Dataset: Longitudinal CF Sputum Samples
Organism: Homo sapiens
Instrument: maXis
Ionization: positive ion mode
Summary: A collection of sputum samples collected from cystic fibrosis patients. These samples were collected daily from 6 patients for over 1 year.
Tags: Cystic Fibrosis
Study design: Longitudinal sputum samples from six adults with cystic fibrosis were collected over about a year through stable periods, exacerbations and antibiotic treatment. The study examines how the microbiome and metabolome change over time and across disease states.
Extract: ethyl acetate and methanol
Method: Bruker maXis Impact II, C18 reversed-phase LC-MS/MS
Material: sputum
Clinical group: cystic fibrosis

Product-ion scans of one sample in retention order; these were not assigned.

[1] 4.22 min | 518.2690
strong (>30%): 120.083 235.116 237.123 285.135
medium (5-30%): 110.070 135.065 136.075 137.081 166.062 176.106 238.126 247.107 257.140 265.118 342.206 368.172 382.199 384.711 400.159 412.158 453.879 497.215

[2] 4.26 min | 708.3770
strong (>30%): 156.078 708.372
medium (5-30%): 136.079 187.139 216.142 237.124 242.150 350.234 400.208 453.223 538.220 602.239 608.052 617.969 620.519 636.736 685.340 696.694 696.991 705.461 706.145 706.845

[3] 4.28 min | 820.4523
strong (>30%): 820.450
medium (5-30%): 120.080 214.122 229.157 251.107 411.192 557.260 557.380 558.271 648.815 656.318 657.327 705.366 705.874 712.880 713.330 761.891 761.928 762.414 811.944 817.893 818.449

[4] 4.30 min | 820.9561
strong (>30%): 818.371 820.953
medium (5-30%): 189.125 214.120 229.150 261.136 557.373 616.476 639.297 689.112 691.402 701.971 742.714 747.047 747.912 748.424 761.915 762.922 807.763 818.064 818.459 819.410

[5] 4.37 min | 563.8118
strong (>30%): 110.072 118.087 120.080 129.104 173.127 187.089 197.127 212.105 223.155 233.166 237.129 251.145 302.174 312.160 313.148 379.234 380.234 393.301 407.234 449.231 548.277
medium (5-30%): 526.307

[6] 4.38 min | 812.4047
strong (>30%): 684.396 812.406
medium (5-30%): 228.143 229.131 245.186 341.225 475.274 553.303 571.310 653.261 685.289 685.393 714.345 718.515 718.729 731.619 741.407 756.668 759.372 797.473 810.072 810.424

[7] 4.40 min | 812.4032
strong (>30%): 812.404
medium (5-30%): 159.091 189.120 251.146 261.156 279.169 329.161 341.225 439.733 559.292 618.381 623.227 649.817 684.387 727.083 759.148 768.365 769.382 774.040 780.723 797.228 810.837

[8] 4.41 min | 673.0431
strong (>30%): 201.123 263.143 470.229 472.265 553.309 585.489 603.365 616.822 625.850 655.357 673.045
medium (5-30%): 136.076 216.138 244.128 326.169 476.146 524.793 554.506 563.312 585.586 669.097 671.078

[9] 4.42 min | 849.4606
strong (>30%): 574.296 575.289 808.006 849.465
medium (5-30%): 558.217 616.368 674.869 696.913 725.396 726.423 734.375 735.092 739.021 784.370 785.381 804.202 806.346 808.991 809.037 815.473 832.634 842.440

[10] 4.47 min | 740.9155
strong (>30%): 136.075 187.073 233.151 279.170 538.759 557.303 566.308 566.807 567.314 604.276 607.239 615.838 616.337 616.851 624.841 625.343 672.371 677.806 678.302 681.394 731.915 740.916

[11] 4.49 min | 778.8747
strong (>30%): 778.873
medium (5-30%): 120.085 129.064 258.108 279.171 375.169 421.175 531.213 549.228 550.225 574.265 639.799 665.096 678.271 695.392 699.834 713.334 769.853 775.151 775.396 775.653 775.916

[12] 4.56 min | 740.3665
strong (>30%): 246.087 258.109 333.120 393.175 421.170 446.255 579.259 734.372 740.368
medium (5-30%): 101.068 102.053 120.078 136.079 187.112 229.067 315.109 427.145 480.184 564.308 619.856 678.308 721.517

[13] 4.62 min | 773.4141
strong (>30%): 110.072 136.076 147.112 159.090 187.083 248.156 383.150 386.190 417.711 418.223 439.737 475.253 497.213 568.293 610.308 632.000 665.690 680.880 739.374 739.629 740.119 769.717

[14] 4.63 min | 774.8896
strong (>30%): 774.888
medium (5-30%): 159.093 231.176 329.162 417.724 418.216 440.232 475.255 497.211 551.286 557.289 566.115 569.291 739.374 756.684 771.421 772.646
weak (<5%): 185.127 290.165 372.207 610.288 613.329

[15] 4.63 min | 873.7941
strong (>30%): 186.123 417.717 712.876 761.916 811.442 834.424 835.428 873.794
medium (5-30%): 214.119 418.227 458.190 459.189 499.245 557.253 557.378 558.259 712.377 762.415 762.913 811.967 812.453 836.436

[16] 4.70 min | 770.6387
strong (>30%): 136.077 417.716 418.220 499.246 632.009
medium (5-30%): 499.749 514.264 542.773 551.284 556.958 594.305 594.656 632.342 636.309 665.039 665.370 665.705 698.056 698.383 737.379 744.785 768.422

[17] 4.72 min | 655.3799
strong (>30%): 86.097 212.101 246.092 325.183 341.219 359.176 360.174 440.285 442.268 458.244 472.258 509.270 571.322 572.323 622.350
medium (5-30%): 159.087 213.153 345.168 361.185 425.244 473.273 594.358

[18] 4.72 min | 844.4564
strong (>30%): 417.717 418.222 607.309 793.444 834.423 835.425
medium (5-30%): 136.074 159.091 499.246 499.748 499.776 542.805 548.775 652.341 680.383 689.708 727.413 737.367 738.318 760.419 778.666 836.422

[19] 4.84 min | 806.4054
strong (>30%): 806.398
medium (5-30%): 187.109 217.116 218.116 767.593 792.717
weak (<5%): 181.077 229.175 258.126 277.116 299.139 348.193 424.213 440.228 509.259 518.693 542.792 595.228 611.258 640.837 694.483 768.351

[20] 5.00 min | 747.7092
strong (>30%): 246.089 747.709
medium (5-30%): 104.054 184.073 187.106 201.071 218.092 229.062 315.117 333.120 349.151 435.174 448.224 462.190 463.162 562.231 660.360 660.873 703.373 741.367 741.708 742.030

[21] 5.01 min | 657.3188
strong (>30%): 223.155 251.149
medium (5-30%): 84.082 110.073 120.084 129.101 138.065 159.079 169.098 178.135 224.163 252.153 315.135 339.182 419.232 527.804 553.317 612.332 623.338 644.345 654.357 655.370

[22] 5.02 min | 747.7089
strong (>30%): 246.090 333.123 747.706
medium (5-30%): 104.053 174.091 218.096 247.092 435.172 436.163 446.274 480.179 522.305 660.361 661.362 661.855 665.077 703.373 704.027 704.375 735.371 741.370 742.041

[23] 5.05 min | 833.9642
strong (>30%): 322.140 390.174 450.233 563.327 833.956
medium (5-30%): 231.063 251.156 451.237 474.210 499.336 662.382 663.383 745.166 757.630 775.500 778.078 786.156 801.987 810.964 825.455 830.454 831.660

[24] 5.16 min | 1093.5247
strong (>30%): 1093.522
medium (5-30%): 211.059 268.953 299.025 302.140 371.190 744.389 806.466 825.058 825.875 852.527 878.251 937.356 976.323 1001.620 1004.845 1033.915 1055.605 1058.058 1083.509 1090.775 1091.525

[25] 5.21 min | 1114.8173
strong (>30%): 401.201 502.253 589.277
medium (5-30%): 168.064 213.083 402.204 503.253 516.258 590.280 665.683 698.061 698.087 702.358 704.881 875.394 964.899 971.388 1024.881 1047.574 1049.094 1051.442 1108.636

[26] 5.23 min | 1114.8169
strong (>30%): 401.203 502.246
medium (5-30%): 402.203 503.258 589.273 702.369 785.333 874.425 923.141 1007.774 1022.476 1073.896 1085.043 1109.670 1110.922 1114.814
weak (<5%): 213.084 257.132 572.282 698.049 972.257 1094.500

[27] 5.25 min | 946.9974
strong (>30%): 401.204 943.990
medium (5-30%): 120.083 136.074 166.085 213.083 253.114 284.122 356.162 382.165 402.213 589.318 672.831 726.409 727.058 759.422 785.104 793.380 793.428 941.880 944.346 944.994

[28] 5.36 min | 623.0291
strong (>30%): 540.004 623.030
medium (5-30%): 110.073 120.084 129.106 168.006 331.951 351.963 352.947 379.231 393.971 396.947 411.980 413.974 415.966 455.991 475.992 476.984 477.999 535.626 558.019 616.637

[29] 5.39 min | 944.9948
strong (>30%): 166.086 382.162 401.207 672.826 759.430 813.786
medium (5-30%): 246.085 502.245 514.258 529.226 579.273 606.815 657.359 726.419 754.844 759.764 814.438 814.782 840.198 901.203 912.852 942.183

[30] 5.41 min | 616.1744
strong (>30%): 616.179
medium (5-30%): 91.056 125.095 142.051 159.093 164.916 171.181 177.036 189.087 224.156 248.111 277.172 388.152 407.179 444.981 497.265 513.110 556.032 557.157 557.314 558.159 602.048
